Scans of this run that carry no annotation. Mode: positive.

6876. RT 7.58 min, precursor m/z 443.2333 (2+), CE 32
<pre>
704.3889: 105
472.2775: 76
443.2323: 410
426.2755: 71
420.2325: 181
136.0758: 999
134.0455: 99
110.0713: 203
88.0395: 71
72.0811: 95
</pre>

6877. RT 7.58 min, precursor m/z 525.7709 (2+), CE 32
<pre>
525.7679: 385
516.7663: 216
507.2155: 174
201.1237: 324
195.0856: 146
129.1023: 246
110.0715: 999
86.0963: 376
84.0809: 320
84.0444: 395
</pre>

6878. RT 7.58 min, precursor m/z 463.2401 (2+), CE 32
<pre>
723.3807: 239
610.2945: 348
571.3533: 220
472.2878: 216
355.1257: 283
244.0934: 228
203.1028: 999
86.0964: 272
84.0444: 215
70.0652: 867
</pre>

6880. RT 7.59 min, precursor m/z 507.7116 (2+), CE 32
<pre>
490.2892: 197
489.2815: 104
201.1241: 42
157.0797: 319
156.0769: 999
111.0747: 129
110.0714: 643
86.0962: 59
72.0810: 116
</pre>

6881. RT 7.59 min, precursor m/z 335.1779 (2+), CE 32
<pre>
317.2090: 395
299.1952: 562
266.5340: 260
222.0947: 442
156.0772: 548
136.0750: 328
110.0707: 327
86.0959: 999
85.0995: 270
61.6548: 296
</pre>

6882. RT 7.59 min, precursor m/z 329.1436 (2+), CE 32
<pre>
391.1799: 173
329.1414: 999
320.1350: 329
311.6284: 130
311.1346: 174
249.0969: 161
233.6901: 113
98.9842: 341
86.0963: 395
84.0444: 136
</pre>

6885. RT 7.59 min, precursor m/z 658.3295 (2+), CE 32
<pre>
832.7830: 239
790.0932: 456
789.7607: 205
658.3311: 591
243.1354: 230
201.1238: 835
132.1024: 246
129.1023: 509
110.0715: 999
101.0708: 286
</pre>

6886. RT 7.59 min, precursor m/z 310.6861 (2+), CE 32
<pre>
301.1891: 419
296.9197: 617
287.6854: 960
287.1845: 999
278.1819: 510
255.1784: 497
156.0763: 873
110.0713: 932
86.0970: 593
72.0806: 954
</pre>

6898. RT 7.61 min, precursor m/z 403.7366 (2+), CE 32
<pre>
403.7361: 999
394.7313: 162
195.0873: 100
148.0612: 111
130.0498: 149
110.0711: 90
102.0549: 294
86.0965: 96
84.0808: 323
84.0444: 223
</pre>

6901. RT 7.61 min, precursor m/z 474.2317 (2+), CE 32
<pre>
925.4786: 73
474.2317: 999
430.2239: 85
361.2031: 138
345.1400: 149
230.1140: 192
119.0814: 167
110.0708: 88
84.0447: 73
74.0600: 151
</pre>

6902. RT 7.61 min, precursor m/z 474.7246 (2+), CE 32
<pre>
556.9837: 903
345.1410: 750
230.1130: 811
201.1236: 999
119.0818: 641
110.0713: 931
86.0969: 713
84.0807: 599
84.0443: 531
74.0604: 655
</pre>

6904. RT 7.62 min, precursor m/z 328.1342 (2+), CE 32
<pre>
389.1651: 305
328.1367: 999
319.1336: 478
310.1281: 418
249.0991: 204
156.0777: 514
120.0812: 461
110.0720: 570
86.0969: 342
84.0445: 205
</pre>

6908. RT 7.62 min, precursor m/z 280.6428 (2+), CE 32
<pre>
299.1314: 68
299.0615: 999
283.0332: 150
266.9161: 51
265.0206: 54
248.9008: 75
238.9538: 48
236.8783: 78
221.0191: 229
104.1073: 120
</pre>

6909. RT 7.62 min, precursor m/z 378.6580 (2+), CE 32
<pre>
599.1992: 107
378.6575: 478
357.1489: 209
356.6448: 999
339.1330: 144
322.1215: 68
300.1018: 276
267.0768: 176
241.0603: 76
86.0965: 728
</pre>

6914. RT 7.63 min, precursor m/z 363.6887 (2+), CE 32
<pre>
376.1629: 320
195.0863: 570
178.0612: 187
167.0925: 210
136.0752: 236
133.0612: 211
132.1026: 298
116.0702: 197
110.0716: 350
86.0966: 999
</pre>

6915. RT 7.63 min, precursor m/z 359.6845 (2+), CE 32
<pre>
474.1837: 82
345.1385: 103
244.0930: 63
230.1135: 175
195.0767: 56
132.1020: 466
119.0815: 169
86.0964: 999
84.0444: 64
74.0600: 138
</pre>

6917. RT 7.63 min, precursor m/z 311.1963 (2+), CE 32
<pre>
490.2902: 154
462.2953: 184
444.2850: 216
299.2000: 133
293.1865: 362
284.1804: 161
269.1608: 345
156.0769: 989
110.0716: 676
86.0964: 999
</pre>

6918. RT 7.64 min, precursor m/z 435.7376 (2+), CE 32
<pre>
631.3417: 619
532.2708: 389
405.7042: 153
403.2293: 364
251.1401: 182
240.1339: 363
212.1395: 843
114.0551: 170
113.0709: 279
72.0808: 999
</pre>

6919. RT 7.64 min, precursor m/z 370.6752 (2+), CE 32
<pre>
511.2390: 322
496.1675: 292
370.6747: 303
230.1147: 248
195.0775: 203
132.1017: 532
119.0810: 457
86.0964: 999
84.0442: 429
74.0600: 959
</pre>

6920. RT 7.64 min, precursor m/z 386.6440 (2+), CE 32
<pre>
386.6424: 142
364.6307: 261
364.1335: 73
355.0351: 110
347.1117: 85
283.0464: 120
212.0118: 65
132.1020: 330
86.0964: 999
74.0602: 76
</pre>

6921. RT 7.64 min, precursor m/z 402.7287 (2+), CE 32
<pre>
402.7289: 999
393.7212: 291
299.2016: 172
195.0877: 290
132.1024: 244
110.0712: 226
102.0550: 312
86.0966: 422
84.0808: 336
84.0445: 261
</pre>

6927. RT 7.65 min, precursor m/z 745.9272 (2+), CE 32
<pre>
918.7999: 78
918.4444: 84
506.2830: 173
460.2827: 274
201.1236: 131
185.1667: 91
136.0756: 223
129.1025: 365
120.0808: 194
110.0716: 999
</pre>

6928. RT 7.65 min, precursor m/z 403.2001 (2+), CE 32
<pre>
393.7203: 446
317.2085: 325
195.0893: 433
148.0598: 282
132.1016: 492
110.0706: 377
102.0549: 734
86.0966: 999
84.0804: 432
84.0438: 455
</pre>

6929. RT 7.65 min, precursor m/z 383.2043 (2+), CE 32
<pre>
459.2159: 152
383.2083: 999
374.1967: 152
365.1952: 104
311.0871: 67
243.1030: 178
225.0917: 105
175.1190: 256
93.0695: 57
86.0966: 78
</pre>

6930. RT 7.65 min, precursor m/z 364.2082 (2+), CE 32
<pre>
484.3224: 203
336.9320: 177
285.0180: 270
195.0879: 369
136.0764: 217
133.0604: 262
132.1008: 271
116.0705: 259
110.0709: 306
86.0965: 999
</pre>

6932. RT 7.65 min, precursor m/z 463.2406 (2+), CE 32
<pre>
445.2950: 580
203.1032: 292
147.1116: 208
130.0875: 272
129.1025: 875
120.0828: 266
110.0720: 736
84.0811: 999
84.0440: 213
70.0655: 351
</pre>

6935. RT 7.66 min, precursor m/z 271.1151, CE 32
<pre>
271.1186: 979
256.9073: 999
253.1602: 521
225.1646: 347
203.8820: 407
200.9167: 570
197.0781: 692
86.0970: 347
84.9596: 481
75.9808: 381
</pre>

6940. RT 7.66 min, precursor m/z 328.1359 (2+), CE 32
<pre>
444.2841: 193
389.1643: 248
328.1353: 951
319.6307: 222
319.1301: 618
310.1160: 412
249.0968: 281
156.0771: 479
120.0808: 999
110.0716: 433
</pre>

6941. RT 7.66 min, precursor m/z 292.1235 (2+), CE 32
<pre>
470.1568: 368
355.1280: 115
302.1045: 85
292.1216: 720
261.8903: 112
243.0294: 104
235.1121: 117
234.6101: 509
225.0186: 112
86.0966: 999
</pre>

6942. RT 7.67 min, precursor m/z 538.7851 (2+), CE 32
<pre>
460.2800: 456
442.2704: 228
201.1235: 407
147.0768: 835
130.0497: 587
129.1030: 327
110.0715: 662
101.0715: 304
86.0966: 581
84.0446: 999
</pre>

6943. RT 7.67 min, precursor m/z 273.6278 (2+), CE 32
<pre>
264.6178: 270
264.1026: 288
260.0822: 339
258.9004: 999
255.6178: 495
220.8844: 270
218.8696: 351
206.0701: 296
202.9123: 659
156.0764: 586
</pre>

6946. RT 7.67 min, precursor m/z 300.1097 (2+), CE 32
<pre>
397.0790: 350
302.0590: 637
282.0525: 654
277.1067: 533
268.6011: 301
211.1350: 999
141.0914: 924
125.0964: 357
110.0720: 293
86.0968: 927
</pre>

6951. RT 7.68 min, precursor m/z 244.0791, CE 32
<pre>
244.0760: 999
231.0550: 106
229.9302: 153
226.0680: 120
218.8716: 127
217.0817: 134
185.9093: 214
181.9166: 249
170.0624: 118
117.9358: 102
</pre>

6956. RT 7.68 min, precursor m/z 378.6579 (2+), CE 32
<pre>
356.6435: 742
347.1836: 633
153.6251: 537
116.2039: 509
111.9734: 635
110.0714: 486
86.0961: 999
81.7756: 509
</pre>

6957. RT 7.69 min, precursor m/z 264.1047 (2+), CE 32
<pre>
414.1177: 262
412.1749: 99
317.1015: 95
271.0962: 98
264.1048: 999
255.0983: 88
215.5966: 224
207.0844: 151
206.5916: 302
86.0965: 762
</pre>

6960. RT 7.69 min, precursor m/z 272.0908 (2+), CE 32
<pre>
298.9966: 245
249.5897: 74
249.0882: 294
240.0831: 174
219.0787: 82
210.0752: 72
115.0754: 145
88.0394: 261
86.0965: 999
69.0704: 79
</pre>

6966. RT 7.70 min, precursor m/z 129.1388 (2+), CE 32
<pre>
133.0253: 105
129.1387: 178
127.0350: 204
115.0147: 999
113.0190: 188
112.1123: 233
97.0042: 50
84.0808: 259
84.0445: 383
</pre>

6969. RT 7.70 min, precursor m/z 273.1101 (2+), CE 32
<pre>
412.1405: 211
271.0012: 305
264.1042: 663
258.9007: 675
249.5899: 202
220.8835: 214
202.9129: 344
88.0394: 382
87.0998: 216
86.0965: 999
</pre>

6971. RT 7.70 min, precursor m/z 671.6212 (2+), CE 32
<pre>
785.7229: 618
785.3872: 999
785.0521: 923
460.2804: 360
215.1391: 316
201.1237: 558
197.1290: 382
187.1441: 450
129.1024: 368
110.0715: 464
</pre>

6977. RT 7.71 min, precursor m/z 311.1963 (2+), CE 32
<pre>
296.9176: 786
225.0407: 346
218.8727: 328
208.8868: 313
197.1283: 586
156.0777: 397
110.0711: 373
86.0968: 999
84.0808: 363
84.0439: 394
</pre>

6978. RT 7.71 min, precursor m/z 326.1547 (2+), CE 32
<pre>
538.2224: 53
410.1204: 41
346.1075: 48
326.1546: 999
317.6444: 59
317.1499: 64
260.6068: 95
86.0965: 322
84.0809: 68
84.0445: 73
</pre>

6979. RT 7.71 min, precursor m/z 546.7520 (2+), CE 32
<pre>
826.3708: 296
616.2331: 277
399.6910: 422
318.1660: 129
267.1346: 289
201.1234: 293
187.0721: 154
159.0766: 336
120.0813: 999
86.0966: 178
</pre>

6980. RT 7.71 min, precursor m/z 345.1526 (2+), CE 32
<pre>
387.1509: 260
336.1439: 331
322.1503: 286
320.0692: 232
315.1424: 583
306.6332: 312
306.1375: 999
86.0964: 548
84.0804: 330
84.0442: 436
</pre>

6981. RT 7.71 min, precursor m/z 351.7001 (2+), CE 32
<pre>
349.6591: 385
270.1590: 389
159.0923: 398
129.1023: 330
118.0867: 446
110.0715: 578
102.0552: 526
84.0808: 987
84.0445: 999
72.0809: 581
</pre>

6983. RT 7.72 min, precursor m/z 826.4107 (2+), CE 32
<pre>
826.3992: 999
706.0887: 113
705.8408: 157
705.5881: 108
249.0993: 154
195.0868: 251
136.0763: 207
130.0498: 108
129.1025: 389
120.0810: 421
</pre>

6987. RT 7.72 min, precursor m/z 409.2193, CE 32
<pre>
409.2212: 999
399.1535: 25
302.7966: 28
293.1602: 34
159.1165: 24
128.9185: 22
99.9269: 21
70.0649: 43
</pre>

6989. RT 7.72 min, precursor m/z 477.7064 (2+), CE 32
<pre>
315.1977: 272
301.1304: 412
205.0842: 215
201.1237: 755
136.0759: 999
120.0811: 468
110.0716: 861
90.0550: 463
86.0967: 280
72.0808: 216
</pre>

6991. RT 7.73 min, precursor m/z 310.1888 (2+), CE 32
<pre>
310.1932: 566
296.9178: 492
269.1641: 430
156.0780: 999
147.2990: 372
110.0716: 829
88.6796: 354
86.0970: 813
84.0805: 486
50.7806: 401
</pre>

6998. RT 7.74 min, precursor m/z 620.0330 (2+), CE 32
<pre>
819.8961: 174
763.3577: 205
673.3087: 154
195.0870: 295
136.0758: 430
129.1025: 488
120.0810: 602
110.0715: 999
102.0551: 157
86.0965: 976
</pre>

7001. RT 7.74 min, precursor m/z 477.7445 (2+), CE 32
<pre>
477.7438: 435
433.2211: 209
315.1992: 245
301.1285: 388
205.0817: 213
201.1241: 306
136.0759: 999
120.0811: 223
110.0717: 570
90.0549: 416
</pre>

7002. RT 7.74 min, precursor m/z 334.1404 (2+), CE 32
<pre>
334.1381: 696
325.1379: 179
312.0664: 577
294.0523: 175
221.0929: 444
197.1300: 488
132.1025: 191
86.0964: 999
84.0813: 314
84.0444: 326
</pre>

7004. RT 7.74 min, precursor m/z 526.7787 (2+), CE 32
<pre>
526.7802: 821
517.7743: 352
509.3354: 850
201.1239: 296
175.1189: 395
158.0924: 607
110.0715: 999
86.0965: 425
84.0808: 460
84.0445: 428
</pre>

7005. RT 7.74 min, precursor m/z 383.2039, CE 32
<pre>
383.2047: 999
308.7215: 15
229.8262: 14
207.7582: 14
110.0719: 26
</pre>

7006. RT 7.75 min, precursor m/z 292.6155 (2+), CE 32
<pre>
471.1342: 177
356.1083: 325
328.1161: 119
310.1067: 104
302.7922: 94
292.6163: 938
235.6063: 97
235.1017: 501
215.7233: 94
86.0966: 999
</pre>

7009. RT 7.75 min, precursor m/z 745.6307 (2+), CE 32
<pre>
736.8723: 184
736.3832: 401
727.3647: 250
622.3208: 206
235.1450: 234
226.1188: 171
137.0794: 212
136.0758: 999
129.1026: 697
110.0716: 761
</pre>

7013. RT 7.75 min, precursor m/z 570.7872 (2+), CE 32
<pre>
743.8898: 338
562.2848: 300
561.7795: 860
136.0760: 529
129.1022: 874
110.0717: 999
101.0709: 299
86.0964: 933
84.0809: 561
84.0439: 530
</pre>

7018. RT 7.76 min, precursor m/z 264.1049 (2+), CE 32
<pre>
302.8075: 999
301.5248: 847
198.2376: 818
156.6295: 782
129.3060: 790
67.5259: 801
</pre>

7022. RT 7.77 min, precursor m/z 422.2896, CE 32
<pre>
422.2857: 999
404.2792: 292
386.2703: 84
368.2639: 17
304.1906: 64
286.1801: 43
268.1727: 18
198.1500: 22
180.1035: 34
70.0653: 132
</pre>

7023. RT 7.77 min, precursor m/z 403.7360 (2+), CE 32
<pre>
403.7369: 999
395.2292: 89
394.7307: 202
386.2166: 89
148.0609: 96
130.0504: 127
110.0712: 114
102.0550: 281
84.0809: 296
84.0444: 217
</pre>

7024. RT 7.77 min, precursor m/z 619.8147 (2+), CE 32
<pre>
602.3124: 143
601.3226: 178
249.0981: 154
195.0863: 195
156.0775: 158
136.0760: 512
129.1027: 547
120.0810: 599
110.0715: 819
86.0965: 999
</pre>

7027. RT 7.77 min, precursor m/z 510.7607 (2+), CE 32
<pre>
493.3018: 147
492.2986: 999
446.2944: 277
156.0786: 155
136.0756: 191
129.1024: 193
120.0805: 186
110.0712: 388
86.0964: 534
84.0443: 229
</pre>

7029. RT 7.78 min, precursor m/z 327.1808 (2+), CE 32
<pre>
470.2653: 166
318.1774: 80
315.1949: 169
309.1711: 215
303.1455: 266
297.1850: 135
285.1347: 145
156.0769: 601
120.0809: 999
110.0713: 313
</pre>

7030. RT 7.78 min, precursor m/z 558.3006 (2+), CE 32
<pre>
204.0982: 448
187.0711: 305
185.1658: 106
133.0609: 999
129.1025: 154
110.0714: 326
101.0710: 110
87.0554: 136
86.0965: 461
84.0444: 195
</pre>

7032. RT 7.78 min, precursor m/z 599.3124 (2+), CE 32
<pre>
689.3544: 289
689.0228: 547
688.6892: 512
462.2971: 195
215.1395: 203
187.1443: 388
129.1025: 304
110.0716: 218
86.0965: 999
84.0809: 192
</pre>

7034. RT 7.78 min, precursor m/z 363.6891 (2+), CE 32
<pre>
376.1610: 690
353.6805: 442
345.1721: 451
302.8134: 378
297.1840: 304
195.0880: 999
178.0619: 430
167.0930: 476
136.0756: 331
110.0715: 512
</pre>

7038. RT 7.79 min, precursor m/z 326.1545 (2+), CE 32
<pre>
582.9534: 437
302.8223: 416
302.7539: 577
189.1239: 380
175.7740: 421
156.0772: 999
120.0803: 882
110.0707: 522
</pre>

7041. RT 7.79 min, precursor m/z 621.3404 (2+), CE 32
<pre>
621.3412: 999
595.3456: 78
548.2725: 71
419.2241: 63
240.1341: 123
234.1085: 101
186.1236: 107
147.0766: 108
130.0499: 82
129.1024: 674
</pre>

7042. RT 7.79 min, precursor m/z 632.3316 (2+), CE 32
<pre>
782.4034: 72
669.3187: 61
632.3320: 999
441.2056: 41
240.1341: 55
197.1289: 47
147.0766: 40
130.0499: 39
129.1024: 203
102.0550: 45
</pre>

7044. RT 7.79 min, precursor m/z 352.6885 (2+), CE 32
<pre>
683.3842: 280
682.3934: 988
367.2083: 280
352.6887: 999
203.1017: 398
183.1134: 392
115.0867: 241
112.0876: 226
86.0965: 244
70.0651: 322
</pre>

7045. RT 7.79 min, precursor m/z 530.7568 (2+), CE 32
<pre>
833.4150: 775
603.3243: 621
522.2449: 661
228.0972: 999
205.0966: 450
200.1029: 532
188.0708: 771
141.0661: 418
129.1021: 553
86.0962: 505
</pre>

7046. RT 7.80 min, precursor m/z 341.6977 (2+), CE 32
<pre>
481.3002: 101
480.2948: 366
452.2982: 291
367.2080: 420
332.6931: 181
203.1027: 286
115.0867: 99
112.0869: 127
86.0966: 140
70.0652: 999
</pre>

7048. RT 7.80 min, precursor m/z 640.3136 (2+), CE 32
<pre>
766.0481: 87
640.3145: 999
631.8024: 111
631.3082: 66
523.7621: 101
233.1652: 119
136.0756: 94
129.1022: 171
120.0809: 241
110.0714: 92
</pre>

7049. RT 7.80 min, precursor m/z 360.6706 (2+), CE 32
<pre>
346.1656: 159
345.6652: 500
337.1530: 101
229.1182: 307
202.1260: 72
201.1234: 999
183.1115: 79
141.1023: 58
132.1020: 67
86.0964: 252
</pre>

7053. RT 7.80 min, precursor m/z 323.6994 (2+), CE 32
<pre>
323.7014: 332
315.1975: 377
314.6947: 999
312.1763: 193
308.9353: 284
218.8689: 310
208.8855: 290
190.8726: 200
175.1192: 163
70.0660: 159
</pre>

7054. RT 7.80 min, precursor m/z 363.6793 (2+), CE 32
<pre>
363.6792: 999
302.8047: 543
161.0465: 447
118.5691: 362
87.0268: 718
86.0954: 386
84.0810: 382
72.8273: 328
70.0653: 289
63.0983: 291
</pre>

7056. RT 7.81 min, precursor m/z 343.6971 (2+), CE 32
<pre>
334.6926: 999
323.8918: 258
315.8866: 304
297.8753: 289
263.0635: 294
110.0718: 950
90.5646: 239
63.4205: 253
</pre>

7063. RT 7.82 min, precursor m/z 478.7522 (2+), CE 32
<pre>
478.7520: 265
455.7470: 144
444.2875: 208
201.1238: 174
136.0759: 999
110.0715: 685
90.0552: 270
86.0963: 337
72.0809: 151
70.0651: 143
</pre>

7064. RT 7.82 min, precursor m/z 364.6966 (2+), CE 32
<pre>
617.3278: 229
376.1617: 313
347.1863: 205
346.6862: 336
337.6833: 493
299.2014: 219
195.0878: 533
167.0927: 245
136.0757: 754
110.0713: 999
</pre>

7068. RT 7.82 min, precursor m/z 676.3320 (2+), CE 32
<pre>
601.3610: 212
573.3641: 135
528.3445: 76
460.2809: 999
442.2715: 69
136.0759: 63
129.1027: 60
120.0810: 83
110.0715: 408
</pre>

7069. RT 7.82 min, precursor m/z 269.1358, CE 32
<pre>
269.1378: 999
130.1346: 47
84.9593: 60
81.0692: 48
</pre>

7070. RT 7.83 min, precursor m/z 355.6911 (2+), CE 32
<pre>
617.3368: 197
376.1630: 299
337.6799: 408
299.1989: 178
195.0877: 511
182.0800: 178
167.0926: 186
136.0759: 801
110.0715: 999
86.0964: 242
</pre>

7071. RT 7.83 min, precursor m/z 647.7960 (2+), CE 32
<pre>
647.7888: 362
644.9388: 410
644.7369: 441
596.7903: 318
462.2950: 579
136.0759: 392
129.1024: 999
120.0809: 532
110.0714: 694
101.0710: 311
</pre>

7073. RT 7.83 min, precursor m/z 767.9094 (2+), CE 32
<pre>
767.9055: 291
263.1391: 409
235.1448: 592
226.1192: 245
223.1083: 180
147.0765: 198
136.0756: 974
129.1024: 612
120.0808: 407
110.0715: 999
</pre>

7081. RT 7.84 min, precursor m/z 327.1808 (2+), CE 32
<pre>
653.1522: 293
327.1765: 951
319.1405: 412
302.8141: 461
273.1787: 335
168.6336: 351
156.0777: 999
136.0767: 392
110.0712: 772
98.9837: 804
</pre>

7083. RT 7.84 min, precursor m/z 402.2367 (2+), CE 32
<pre>
529.3041: 57
511.2914: 58
444.2863: 210
426.2752: 119
402.2371: 999
147.1131: 83
130.0867: 102
129.1025: 262
110.0715: 135
84.0809: 498
</pre>

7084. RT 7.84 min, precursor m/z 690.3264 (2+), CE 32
<pre>
942.3907: 290
941.3990: 999
694.8521: 283
471.2021: 440
469.1938: 249
356.1100: 201
326.1710: 323
136.0759: 340
129.1023: 291
110.0716: 422
</pre>

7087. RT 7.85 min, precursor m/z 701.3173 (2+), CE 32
<pre>
963.3832: 235
852.8029: 335
852.4666: 584
852.1266: 472
809.7802: 227
809.4410: 212
701.3220: 999
201.1237: 478
110.0716: 893
101.0711: 215
</pre>

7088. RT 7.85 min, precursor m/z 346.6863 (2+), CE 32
<pre>
617.3326: 173
465.2876: 184
376.1619: 299
197.0823: 244
195.0876: 582
178.0605: 176
167.0930: 223
136.0761: 787
110.0714: 999
85.0286: 277
</pre>

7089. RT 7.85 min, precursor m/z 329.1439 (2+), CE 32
<pre>
391.1795: 368
373.1670: 234
329.1460: 999
320.1391: 573
311.6364: 132
311.1302: 589
249.0991: 484
221.1028: 188
110.0715: 143
98.9842: 144
</pre>

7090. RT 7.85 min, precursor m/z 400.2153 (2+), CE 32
<pre>
430.1706: 266
391.2149: 297
382.2082: 632
373.2062: 387
249.0992: 467
221.1033: 473
136.0750: 270
110.0713: 999
84.0440: 275
70.0648: 276
</pre>

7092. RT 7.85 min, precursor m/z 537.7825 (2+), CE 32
<pre>
537.7826: 999
444.2916: 117
232.1396: 124
201.1238: 160
133.0610: 97
129.1026: 123
110.0715: 250
101.0708: 79
86.0964: 189
84.0445: 240
</pre>

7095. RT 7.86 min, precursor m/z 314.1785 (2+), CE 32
<pre>
317.2113: 145
305.6736: 340
305.1734: 999
300.0632: 245
299.2014: 141
296.1700: 120
275.1246: 425
156.0772: 514
147.0723: 110
110.0715: 714
</pre>

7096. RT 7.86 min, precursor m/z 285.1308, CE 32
<pre>
285.1292: 999
258.8684: 137
242.9326: 116
211.0925: 255
197.0798: 312
137.0566: 237
123.0421: 286
113.0571: 112
</pre>

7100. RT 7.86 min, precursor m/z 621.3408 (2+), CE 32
<pre>
820.4040: 115
621.3354: 564
609.2827: 155
195.0877: 241
136.0758: 411
129.1024: 575
120.0810: 515
110.0715: 886
102.0549: 223
86.0965: 999
</pre>

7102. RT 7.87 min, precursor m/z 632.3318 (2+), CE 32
<pre>
702.0013: 111
226.1223: 111
201.1247: 220
195.0878: 156
136.0758: 320
129.1024: 595
120.0807: 590
110.0714: 999
102.0552: 198
101.0710: 207
</pre>

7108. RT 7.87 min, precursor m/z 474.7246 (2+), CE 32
<pre>
732.3712: 999
603.3220: 724
465.7159: 357
429.2130: 448
217.0824: 558
205.0996: 493
189.0869: 605
188.0714: 724
171.0765: 919
110.0712: 317
</pre>

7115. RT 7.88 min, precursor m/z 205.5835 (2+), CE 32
<pre>
191.9720: 837
190.9968: 336
177.9568: 726
163.9773: 215
159.9462: 340
145.9667: 625
141.9355: 124
131.0494: 999
127.9561: 353
84.0445: 522
</pre>

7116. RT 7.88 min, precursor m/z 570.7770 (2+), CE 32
<pre>
201.1230: 422
191.0659: 495
145.0614: 231
136.0755: 523
129.1026: 778
120.0808: 478
110.0714: 833
86.0965: 999
84.0807: 447
84.0446: 404
</pre>

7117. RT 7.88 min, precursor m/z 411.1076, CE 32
<pre>
397.1483: 47
393.2248: 999
379.1365: 47
193.0357: 135
</pre>

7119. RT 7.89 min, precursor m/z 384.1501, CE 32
<pre>
384.1498: 999
356.1555: 19
287.0945: 37
207.1120: 22
160.0348: 420
120.0810: 20
110.0708: 21
</pre>

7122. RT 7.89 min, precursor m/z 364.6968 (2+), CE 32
<pre>
347.1844: 767
267.1206: 999
266.1174: 437
265.1139: 237
195.0871: 390
140.0568: 376
139.0555: 485
138.0530: 948
136.0766: 296
110.0711: 327
</pre>

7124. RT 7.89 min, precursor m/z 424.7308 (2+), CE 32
<pre>
411.1214: 458
396.1460: 587
381.1300: 589
378.1332: 635
352.1340: 999
312.0431: 307
300.0775: 315
296.0702: 666
278.0569: 665
170.0610: 384
</pre>

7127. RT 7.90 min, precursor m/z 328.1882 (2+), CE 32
<pre>
462.3000: 92
444.2910: 118
310.1803: 175
303.1436: 260
301.1746: 119
285.1372: 80
156.0769: 589
125.0967: 104
120.0809: 999
110.0715: 430
</pre>

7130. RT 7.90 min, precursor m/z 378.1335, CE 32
<pre>
378.1340: 999
313.1076: 556
295.0974: 313
286.0964: 63
285.1106: 69
268.0866: 184
255.0638: 70
190.0390: 176
172.0285: 354
154.0172: 80
</pre>

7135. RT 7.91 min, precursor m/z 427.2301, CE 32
<pre>
427.2252: 999
413.1126: 37
409.1909: 163
395.1096: 49
391.1819: 40
367.1119: 39
365.1642: 98
347.1552: 32
298.0578: 58
297.0560: 32
</pre>

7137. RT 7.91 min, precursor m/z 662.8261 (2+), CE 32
<pre>
662.8206: 417
658.5665: 114
201.1250: 143
195.0873: 230
147.0764: 131
136.0755: 264
129.1026: 229
120.0811: 388
110.0715: 999
101.0706: 171
</pre>

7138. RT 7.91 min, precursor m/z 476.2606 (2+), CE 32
<pre>
558.3168: 314
462.2978: 375
201.1240: 602
173.1292: 999
147.0757: 434
129.1027: 721
110.0711: 654
86.0964: 676
84.0808: 481
84.0443: 507
</pre>

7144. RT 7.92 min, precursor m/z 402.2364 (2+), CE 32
<pre>
511.2942: 71
444.2872: 181
426.2743: 130
402.2368: 999
393.2276: 68
147.1132: 75
130.0865: 108
129.1023: 282
110.0715: 144
84.0808: 490
</pre>

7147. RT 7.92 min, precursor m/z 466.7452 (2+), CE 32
<pre>
702.3958: 767
394.2071: 426
231.0982: 544
203.1026: 999
159.0928: 940
140.0712: 333
118.0862: 513
84.0444: 370
74.0601: 639
72.0809: 523
</pre>

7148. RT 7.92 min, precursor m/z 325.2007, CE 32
<pre>
316.2068: 540
315.7020: 999
306.6979: 648
296.9492: 526
289.1782: 572
271.1675: 944
243.1726: 420
220.8850: 468
110.0723: 534
70.0652: 457
</pre>

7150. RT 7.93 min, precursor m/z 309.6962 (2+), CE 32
<pre>
426.2738: 178
317.2096: 196
309.6969: 618
301.1924: 202
300.6904: 590
299.1992: 225
284.1708: 224
156.0770: 257
110.0714: 999
84.0807: 465
</pre>

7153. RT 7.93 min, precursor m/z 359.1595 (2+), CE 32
<pre>
396.1430: 282
378.1344: 326
313.1136: 104
295.0988: 92
172.0314: 77
139.4951: 72
116.0707: 999
110.0715: 99
86.0963: 95
70.0652: 161
</pre>

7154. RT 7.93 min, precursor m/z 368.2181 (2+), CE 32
<pre>
444.2936: 511
424.0238: 425
368.2129: 999
302.7966: 517
274.1072: 483
116.0709: 622
110.3223: 392
70.0640: 399
60.6490: 423
</pre>

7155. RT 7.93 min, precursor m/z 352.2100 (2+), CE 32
<pre>
444.2837: 68
369.1971: 80
352.2124: 999
343.7043: 82
343.2045: 152
232.1405: 177
185.1028: 118
175.1185: 68
110.0713: 404
70.0648: 67
</pre>

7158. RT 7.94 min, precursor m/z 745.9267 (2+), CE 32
<pre>
880.6404: 159
736.8779: 246
460.2768: 129
235.1450: 183
229.1190: 138
201.1224: 447
136.0753: 713
129.1025: 667
120.0815: 202
110.0715: 999
</pre>

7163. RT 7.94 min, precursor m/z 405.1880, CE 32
<pre>
405.1882: 999
387.1796: 65
187.0741: 23
107.9763: 20
78.9183: 21
70.0649: 34
</pre>

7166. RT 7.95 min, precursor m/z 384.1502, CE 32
<pre>
384.1448: 999
287.0958: 54
160.0347: 444
120.0798: 57
110.0700: 64
96.0435: 27
</pre>

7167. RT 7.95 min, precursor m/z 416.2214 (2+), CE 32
<pre>
696.3493: 190
510.2679: 331
482.2721: 187
397.1821: 365
334.6794: 455
187.0869: 195
159.0919: 999
130.0657: 313
118.0864: 651
72.0809: 684
</pre>

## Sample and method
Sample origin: Homo sapiens
MS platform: Thermo Q Exactive HF-X Orbitrap
Clinical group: normal semen quality
Birth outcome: Live birth
Material: seminal plasma
Sample: chromatography: Reversed phase; Acquity UPLC HSS T3 C18 (100 x 2.1mm, 1.8um); seminal quality: NSQ
Data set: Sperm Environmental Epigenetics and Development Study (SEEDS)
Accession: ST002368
